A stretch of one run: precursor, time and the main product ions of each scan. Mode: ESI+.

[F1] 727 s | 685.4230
Peak: 226.948, Intensity: 0.12
Peak: 243.126, Intensity: 0.09
Peak: 301.206, Intensity: 0.11
Peak: 317.302, Intensity: 0.07
Peak: 325.210, Intensity: 0.07
Peak: 370.235, Intensity: 0.07
Peak: 463.187, Intensity: 0.07
Peak: 611.315, Intensity: 0.07
Peak: 683.497, Intensity: 0.08
Peak: 685.426, Intensity: 1.00

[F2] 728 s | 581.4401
Peak: 158.961, Intensity: 0.09
Peak: 174.934, Intensity: 0.09
Peak: 226.947, Intensity: 0.07
Peak: 242.923, Intensity: 0.07
Peak: 301.203, Intensity: 0.56
Peak: 302.208, Intensity: 0.08
Peak: 303.221, Intensity: 0.11
Peak: 325.205, Intensity: 1.00
Peak: 326.208, Intensity: 0.25
Peak: 330.889, Intensity: 0.08

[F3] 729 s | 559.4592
Peak: 177.105, Intensity: 0.23
Peak: 226.945, Intensity: 0.34
Peak: 241.915, Intensity: 0.21
Peak: 284.156, Intensity: 0.30
Peak: 302.168, Intensity: 0.34
Peak: 303.221, Intensity: 1.00
Peak: 304.231, Intensity: 0.37
Peak: 363.022, Intensity: 0.23
Peak: 517.823, Intensity: 0.21
Peak: 557.436, Intensity: 0.37

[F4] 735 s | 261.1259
Peak: 146.067, Intensity: 0.29
Peak: 174.092, Intensity: 0.21
Peak: 175.057, Intensity: 1.00
Peak: 176.060, Intensity: 0.39
Peak: 186.054, Intensity: 0.21
Peak: 188.067, Intensity: 0.30
Peak: 245.111, Intensity: 0.35
Peak: 246.117, Intensity: 0.26
Peak: 248.128, Intensity: 0.33
Peak: 261.125, Intensity: 0.67

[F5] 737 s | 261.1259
Peak: 147.063, Intensity: 0.83
Peak: 159.063, Intensity: 0.36
Peak: 160.070, Intensity: 0.28
Peak: 175.058, Intensity: 1.00
Peak: 176.063, Intensity: 0.38
Peak: 188.070, Intensity: 0.43
Peak: 189.070, Intensity: 0.41
Peak: 202.082, Intensity: 0.28
Peak: 226.254, Intensity: 0.31
Peak: 248.118, Intensity: 0.38

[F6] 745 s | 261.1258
Peak: 136.077, Intensity: 0.20
Peak: 147.066, Intensity: 0.30
Peak: 175.059, Intensity: 1.00
Peak: 176.065, Intensity: 0.16
Peak: 177.063, Intensity: 0.17
Peak: 188.067, Intensity: 0.17
Peak: 190.082, Intensity: 0.16
Peak: 245.120, Intensity: 0.20
Peak: 259.115, Intensity: 0.16
Peak: 261.128, Intensity: 0.30

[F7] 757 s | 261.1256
Peak: 67.014, Intensity: 0.23
Peak: 67.906, Intensity: 0.21
Peak: 115.056, Intensity: 0.21
Peak: 160.045, Intensity: 0.22
Peak: 175.059, Intensity: 1.00
Peak: 189.070, Intensity: 0.28
Peak: 234.121, Intensity: 0.21
Peak: 245.117, Intensity: 0.29
Peak: 248.123, Intensity: 0.39
Peak: 261.126, Intensity: 0.22

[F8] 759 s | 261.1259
Peak: 146.057, Intensity: 0.28
Peak: 147.063, Intensity: 0.32
Peak: 159.064, Intensity: 0.37
Peak: 175.061, Intensity: 1.00
Peak: 176.055, Intensity: 0.36
Peak: 185.059, Intensity: 0.28
Peak: 222.102, Intensity: 0.24
Peak: 245.131, Intensity: 0.23
Peak: 248.117, Intensity: 0.24
Peak: 261.125, Intensity: 0.53

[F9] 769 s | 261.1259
Peak: 159.062, Intensity: 0.18
Peak: 162.049, Intensity: 0.13
Peak: 174.050, Intensity: 0.13
Peak: 175.059, Intensity: 1.00
Peak: 176.069, Intensity: 0.21
Peak: 188.068, Intensity: 0.18
Peak: 200.099, Intensity: 0.14
Peak: 202.035, Intensity: 0.12
Peak: 205.852, Intensity: 0.17
Peak: 232.105, Intensity: 0.15

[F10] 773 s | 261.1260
Peak: 120.884, Intensity: 0.21
Peak: 146.058, Intensity: 0.31
Peak: 147.063, Intensity: 0.27
Peak: 174.145, Intensity: 0.18
Peak: 175.057, Intensity: 1.00
Peak: 176.061, Intensity: 0.22
Peak: 186.083, Intensity: 0.18
Peak: 227.188, Intensity: 0.18
Peak: 248.122, Intensity: 0.18
Peak: 261.128, Intensity: 0.25

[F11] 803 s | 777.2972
Peak: 166.937, Intensity: 0.19
Peak: 346.004, Intensity: 0.18
Peak: 405.000, Intensity: 0.24
Peak: 421.033, Intensity: 0.84
Peak: 422.033, Intensity: 0.32
Peak: 423.030, Intensity: 0.55
Peak: 463.077, Intensity: 1.00
Peak: 464.080, Intensity: 0.48
Peak: 465.077, Intensity: 0.27
Peak: 515.080, Intensity: 0.29

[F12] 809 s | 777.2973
Peak: 369.045, Intensity: 0.24
Peak: 404.999, Intensity: 0.37
Peak: 411.089, Intensity: 0.22
Peak: 421.033, Intensity: 1.00
Peak: 422.034, Intensity: 0.57
Peak: 423.028, Intensity: 0.38
Peak: 439.046, Intensity: 0.31
Peak: 463.074, Intensity: 0.34
Peak: 464.074, Intensity: 0.26
Peak: 515.070, Intensity: 0.28

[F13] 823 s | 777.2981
Peak: 153.065, Intensity: 0.16
Peak: 421.032, Intensity: 1.00
Peak: 422.032, Intensity: 0.47
Peak: 423.032, Intensity: 0.43
Peak: 424.038, Intensity: 0.29
Peak: 439.042, Intensity: 0.19
Peak: 463.075, Intensity: 0.71
Peak: 464.082, Intensity: 0.22
Peak: 465.075, Intensity: 0.18
Peak: 515.077, Intensity: 0.21

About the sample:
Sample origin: Pseudomonas aeruginosa
Instrument: maXis
Method: maXis
Extract: crude extract
Strain: clinical isolate
Dataset: Pseudomonas aeruginosa clinic isolates crude extraction Dataset
